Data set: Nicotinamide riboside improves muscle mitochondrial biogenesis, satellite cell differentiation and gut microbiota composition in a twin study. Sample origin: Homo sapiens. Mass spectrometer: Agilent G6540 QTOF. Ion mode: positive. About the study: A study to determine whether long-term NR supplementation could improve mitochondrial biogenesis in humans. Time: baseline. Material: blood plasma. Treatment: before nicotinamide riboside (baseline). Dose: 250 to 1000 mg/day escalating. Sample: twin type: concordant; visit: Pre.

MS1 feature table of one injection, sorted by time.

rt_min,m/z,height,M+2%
4.61,195.123,2.3e3,-
4.61,241.155,8.7e2,-
4.61,222.113,6.1e2,-
4.61,243.289,5.2e2,-
4.61,688.520,4.2e2,-
4.61,196.023,4.0e2,-
4.61,372.272,4.0e2,-
4.62,210.160,8.0e2,-
4.62,435.320,4.5e2,-
4.62,104.071,4.1e2,-
4.62,312.328,4.0e2,-
4.62,155.082,3.9e2,-
4.63,483.407,7.9e2,-
4.63,208.135,6.0e2,-
4.63,409.370,6.0e2,-
4.63,266.221,4.4e2,-
4.63,446.133,4.2e2,-
4.64,175.145,1.0e3,-
4.64,168.123,7.5e2,-
4.64,174.123,5.4e2,-
4.65,224.128,1.6e3,-
4.65,156.112,6.0e2,-
4.65,358.092,4.0e2,-
4.66,382.379,1.1e3,-
4.66,122.055,8.4e2,-
4.66,469.395,5.4e2,-
4.66,383.382,5.0e2,-
4.66,157.133,5.0e2,-
4.67,80.947,8.2e2,-
4.67,413.265,7.6e2,-
4.67,203.064,5.2e2,-
4.68,570.454,1.2e3,-
4.69,369.298,5.6e2,-
4.70,839.839,1.1e3,-
4.70,872.828,9.9e2,-
4.70,1247.763,7.9e2,-
4.70,77.072,4.6e2,-
4.70,575.409,4.6e2,-
4.70,1587.185,4.3e2,-
4.70,341.265,4.1e2,-
4.72,304.101,1.6e3,-
4.72,399.307,1.2e3,-
4.72,1179.775,8.6e2,-
4.72,704.867,5.1e2,-
4.72,1043.299,4.6e2,-
4.73,132.003,2.1e3,-
4.73,140.068,1.9e3,-
4.73,413.323,6.5e2,-
4.73,531.386,5.0e2,-
4.73,907.325,4.3e2,-
4.74,150.077,6.2e2,-
4.74,1145.280,4.9e2,-
4.74,840.840,4.8e2,-
4.74,65.607,4.4e2,-
4.74,941.317,4.3e2,-
4.75,907.828,1.0e3,-
4.75,771.857,8.2e2,-
4.76,975.814,1.0e3,-
4.76,487.360,9.3e2,-
4.76,355.281,8.5e2,-
4.76,1009.300,5.8e2,-
4.76,668.869,4.9e2,-
4.76,92.980,4.5e2,-
4.77,1586.695,2.1e3,-
4.77,443.334,1.2e3,-
4.77,1348.737,1.1e3,-
4.77,1484.712,1.1e3,-
4.77,771.851,8.8e2,-
4.77,703.865,8.7e2,-
4.77,1552.698,7.9e2,-
4.77,1485.210,7.2e2,-
4.77,457.350,7.0e2,-
4.77,804.842,6.8e2,-
4.77,429.317,5.8e2,-
4.77,261.129,4.0e2,-
4.78,1076.790,1.5e3,-
4.78,217.105,1.4e3,-
4.78,1111.788,1.1e3,-
4.78,1383.739,9.5e2,-
4.78,1179.274,7.2e2,-
4.78,1077.295,5.5e2,-
4.78,736.855,4.8e2,-
4.78,545.400,4.3e2,-
4.78,65.769,3.9e2,-
4.79,1280.750,1.4e3,-
4.79,1212.763,1.3e3,-
4.79,1043.799,1.1e3,-
4.79,1416.728,1.1e3,-
4.79,369.296,6.6e2,-
4.79,385.291,6.2e2,-
4.79,1451.218,5.5e2,-
4.79,1315.246,5.5e2,-
4.79,1417.233,4.8e2,-
4.79,1587.197,4.6e2,-
4.79,317.193,4.4e2,-
4.80,1144.778,1.3e3,-
4.80,212.143,9.2e2,-
4.80,1349.245,6.3e2,-
4.80,1213.270,5.5e2,-
4.80,1485.720,5.2e2,-
4.80,923.017,4.0e2,-
4.81,1008.804,1.2e3,-
4.81,940.816,1.2e3,-
4.81,1111.289,6.6e2,-
4.81,125.032,5.4e2,-
4.81,1009.313,5.0e2,-
4.81,1248.761,4.4e2,-
4.82,600.467,6.3e2,-
4.82,138.055,5.8e2,-
4.82,1016.802,5.0e2,-
4.82,1084.785,4.1e2,-
4.82,908.823,4.0e2,-
4.83,1304.722,6.5e2,-
4.83,935.798,3.9e2,-
4.83,1071.776,3.8e2,-
4.84,173.079,1.7e3,-
4.84,828.808,9.9e2,-
4.84,1168.745,5.9e2,-
4.84,141.068,5.1e2,-
4.84,1356.739,4.5e2,-
4.84,1220.761,4.5e2,-
4.84,265.113,4.1e2,-
4.85,255.098,9.9e2,-
4.85,250.178,8.7e2,-
4.85,483.409,8.2e2,-
4.85,760.820,7.9e2,-
4.85,964.787,6.7e2,-
4.85,259.152,6.5e2,-
4.85,1032.771,6.2e2,-
4.85,142.097,6.0e2,-
4.85,744.849,5.5e2,-
4.85,948.814,5.4e2,-
4.85,762.821,5.1e2,-
4.85,830.805,4.7e2,-
4.86,608.876,1.5e3,-
4.86,896.797,7.8e2,-
4.86,1100.758,6.5e2,-
4.86,1236.735,5.8e2,-
4.86,469.391,5.3e2,-
4.86,1440.697,5.0e2,-
4.86,333.301,5.0e2,-
4.86,966.786,4.6e2,-
4.86,351.329,4.2e2,-
4.87,540.889,9.6e2,-
4.87,126.103,8.4e2,-
4.87,239.149,6.0e2,-
4.87,1372.706,5.9e2,-
4.87,676.861,4.6e2,-
4.88,452.394,1.2e3,-
4.88,465.973,9.1e2,-
4.88,571.464,5.1e2,-
4.88,245.137,4.9e2,-
4.89,133.032,1.6e3,-
4.89,329.999,1.4e3,-
4.89,182.079,1.4e3,-
4.89,194.023,1.4e3,-
4.89,601.947,7.9e2,-
4.89,533.960,7.5e2,-
4.89,737.921,6.4e2,-
4.89,941.884,4.9e2,-
4.89,237.234,4.6e2,-
4.90,685.433,5.7e2,-
4.90,391.339,4.6e2,-
4.90,381.343,4.3e2,-
4.91,136.111,4.2e2,-
4.91,557.444,4.0e2,-
4.92,624.847,9.8e2,-
4.92,215.135,4.2e2,-
4.92,322.285,4.0e2,-
4.93,144.102,1.2e3,-
4.93,488.872,1.1e3,-
4.93,360.323,8.2e2,-
4.93,692.835,8.1e2,-
4.93,571.459,5.7e2,-
4.93,174.123,5.3e2,-
4.93,497.424,4.2e2,-
4.93,672.527,4.1e2,-
4.94,556.861,1.3e3,-
4.94,139.123,9.0e2,-
4.94,559.516,6.8e2,-
4.94,339.346,5.3e2,-
4.94,266.222,5.1e2,-
4.94,425.365,4.5e2,-
4.94,490.867,4.4e2,-
4.94,157.170,3.8e2,-
4.95,288.290,1.4e3,-
4.95,227.170,5.6e2,-
4.96,352.897,9.9e2,-
4.96,196.125,5.1e2,-
4.96,157.134,4.5e2,-
4.97,496.420,1.2e3,-
4.97,105.954,9.5e2,-
4.97,284.911,8.4e2,-
4.97,295.210,5.7e2,-
4.97,409.371,4.9e2,-
4.97,422.884,4.7e2,-
4.97,626.845,4.1e2,-
4.97,242.156,4.0e2,-
4.98,216.923,2.1e3,-
4.98,395.356,7.2e2,-
4.98,145.984,5.6e2,-
4.98,378.327,4.6e2,-
4.98,644.496,4.2e2,-
4.99,103.955,1.8e3,-
4.99,413.267,1.4e3,-
4.99,420.884,1.2e3,-
4.99,707.490,5.7e2,-
4.99,243.290,4.8e2,-
5.01,256.175,5.1e2,-
5.01,513.419,4.3e2,-
5.02,129.102,7.6e2,-
5.02,300.199,4.7e2,-
5.03,280.987,2.1e3,-
5.03,348.975,1.3e3,-
5.03,234.982,1.2e3,-
5.03,470.997,7.2e2,-
5.03,308.295,7.1e2,-
5.03,199.131,5.5e2,-
5.03,136.111,5.1e2,-
5.03,492.977,4.5e2,-
5.03,210.162,4.0e2,-
5.04,381.027,1.9e3,-
5.04,1163.050,8.8e2,-
5.04,586.049,8.3e2,-
5.04,204.132,4.3e2,-
5.05,783.029,2.3e3,-
5.05,178.086,2.3e3,-
5.05,571.037,1.7e3,-
5.05,468.389,1.5e3,-
5.05,396.039,1.0e3,-
5.05,382.378,9.6e2,-
5.05,114.055,5.1e2,-
5.05,560.067,5.1e2,-
5.05,155.082,4.4e2,-
5.05,919.005,3.8e2,-
5.06,336.310,6.4e2,-
5.06,225.132,6.1e2,-
5.06,538.981,5.3e2,-
5.06,453.397,4.1e2,-
5.06,484.946,3.9e2,-
5.07,270.959,1.2e3,-
5.07,326.992,7.7e2,-
5.07,435.323,6.5e2,-
5.07,541.449,4.0e2,-
5.07,195.185,3.8e2,-
5.08,482.405,2.3e3,-
5.08,241.155,2.1e3,-
5.08,158.067,1.2e3,-
5.08,295.213,8.0e2,-
5.08,439.382,7.8e2,-
5.08,362.926,6.8e2,-
5.09,180.049,2.2e3,-
5.09,338.342,1.9e3,-
5.09,168.123,1.0e3,-
5.09,364.342,8.9e2,-
5.09,497.421,5.2e2,-
5.09,312.325,4.9e2,-
5.09,391.341,4.5e2,-
5.09,157.132,4.2e2,-
5.10,228.196,8.3e2,-
5.10,284.911,7.9e2,-
5.10,537.535,6.1e2,-
5.10,237.233,5.8e2,-
5.10,218.920,4.4e2,-
5.10,198.097,4.0e2,-
5.10,615.488,3.8e2,-
5.11,216.923,1.5e3,-
5.11,663.453,6.4e2,-
5.11,384.346,4.5e2,-
5.12,55.054,1.5e3,-
5.12,60.080,1.5e3,-
5.12,298.025,1.2e3,-
5.12,416.145,4.5e2,-
5.13,158.964,2.2e3,-
5.13,228.023,7.8e2,-
5.13,200.069,6.9e2,-
5.13,428.334,4.8e2,-
5.13,242.159,4.6e2,-
5.13,156.114,4.3e2,-
5.13,224.096,3.8e2,-
5.14,430.161,1.8e3,-
5.14,296.010,1.4e3,-
5.14,103.039,1.0e3,-
5.14,125.021,9.8e2,-
5.14,154.027,8.5e2,-
5.14,599.237,6.9e2,-
5.14,217.993,6.2e2,-
5.14,243.288,5.5e2,-
5.14,501.200,4.6e2,-
5.15,359.125,1.2e3,-
5.15,702.536,5.1e2,-
5.15,377.328,4.9e2,-
5.16,155.117,5.2e2,-
5.17,209.137,5.1e2,-
5.17,242.222,4.0e2,-
5.17,176.137,3.9e2,-
5.18,223.154,7.2e2,-
5.18,707.489,6.0e2,-
5.18,145.097,4.6e2,-
5.18,283.174,4.0e2,-
5.19,310.310,1.5e3,-
5.19,227.174,7.5e2,-
5.19,322.287,4.5e2,-
5.20,309.226,5.8e2,-
5.20,383.381,4.0e2,-
5.21,215.138,8.9e2,-
5.21,193.142,7.4e2,-
5.21,308.294,7.1e2,-
5.21,378.329,4.5e2,-
5.21,435.320,4.4e2,-
5.21,145.075,4.3e2,-
5.22,59.061,6.2e2,-
5.22,557.444,4.4e2,-
5.22,272.234,4.2e2,-
5.23,157.133,4.0e2,-
5.24,275.160,1.3e3,-
5.24,540.447,1.1e3,-
5.24,311.313,5.1e2,-
5.24,212.174,4.7e2,-
5.24,600.474,4.5e2,-
5.24,197.130,4.4e2,-
5.25,245.161,2.1e3,-
5.25,250.178,8.6e2,-
5.25,251.185,8.0e2,-
5.25,210.162,5.6e2,-
5.25,376.316,4.1e2,-
5.25,315.088,3.8e2,-
5.27,140.068,1.9e3,-
5.27,408.368,1.4e3,-
5.27,199.129,6.7e2,-
5.27,295.212,5.4e2,-
5.27,158.092,4.8e2,-
5.27,196.126,4.2e2,-
5.27,664.456,3.9e2,-
5.28,226.187,4.3e2,-
5.29,212.145,7.0e2,-
5.29,267.179,4.4e2,-
5.29,115.086,3.8e2,-
5.30,526.431,1.9e3,-
5.30,584.471,8.2e2,-
5.30,221.026,6.4e2,-
5.30,213.138,4.3e2,-
5.30,237.230,4.2e2,-
5.30,209.136,3.8e2,-
5.31,559.516,6.0e2,-
5.31,265.115,5.1e2,-
5.32,239.150,1.2e3,-
5.32,406.329,1.0e3,-
5.32,432.120,5.2e2,-
5.32,289.070,4.9e2,-
5.32,333.298,4.7e2,-
5.32,322.283,4.1e2,-
5.32,446.136,3.9e2,-
5.33,457.161,5.1e2,-
5.33,478.225,4.9e2,-
5.34,123.044,1.7e3,-
5.34,119.049,1.3e3,-
5.34,599.234,8.5e2,-
5.34,377.323,6.8e2,-
5.34,540.442,6.5e2,-
5.34,415.056,4.2e2,-
5.34,528.198,4.1e2,-
5.35,416.147,1.2e3,-
5.35,221.029,1.2e3,-
5.36,359.125,2.0e3,-
5.36,222.112,1.2e3,-
5.36,472.172,6.5e2,-
5.36,497.423,4.1e2,-
5.37,237.169,7.9e2,-
5.37,308.297,5.6e2,-
5.37,122.054,5.4e2,-
5.37,407.330,5.0e2,-
5.37,474.183,4.4e2,-
5.37,569.381,4.1e2,-
5.38,367.143,1.2e3,-
5.38,211.069,8.6e2,-
5.38,414.271,8.2e2,-
5.39,79.989,9.5e2,-
5.39,431.164,8.7e2,-
5.39,330.100,8.5e2,-
5.39,157.098,7.2e2,-
5.39,208.135,5.6e2,-
5.39,196.145,3.8e2,-
5.39,244.191,3.8e2,-
5.40,350.326,1.4e3,-
5.40,288.088,7.1e2,-
5.40,362.332,4.4e2,-
5.40,378.329,4.1e2,-
5.41,685.436,1.2e3,-
5.41,143.082,9.3e2,-
5.41,395.357,7.5e2,-
5.41,281.197,4.6e2,-
5.41,111.092,4.3e2,-
5.42,413.266,2.1e3,-
5.42,223.155,8.6e2,-
5.42,336.314,6.4e2,-
5.42,412.086,6.4e2,-
5.43,391.102,1.9e3,-
5.43,256.175,7.6e2,-
5.43,187.079,5.5e2,-
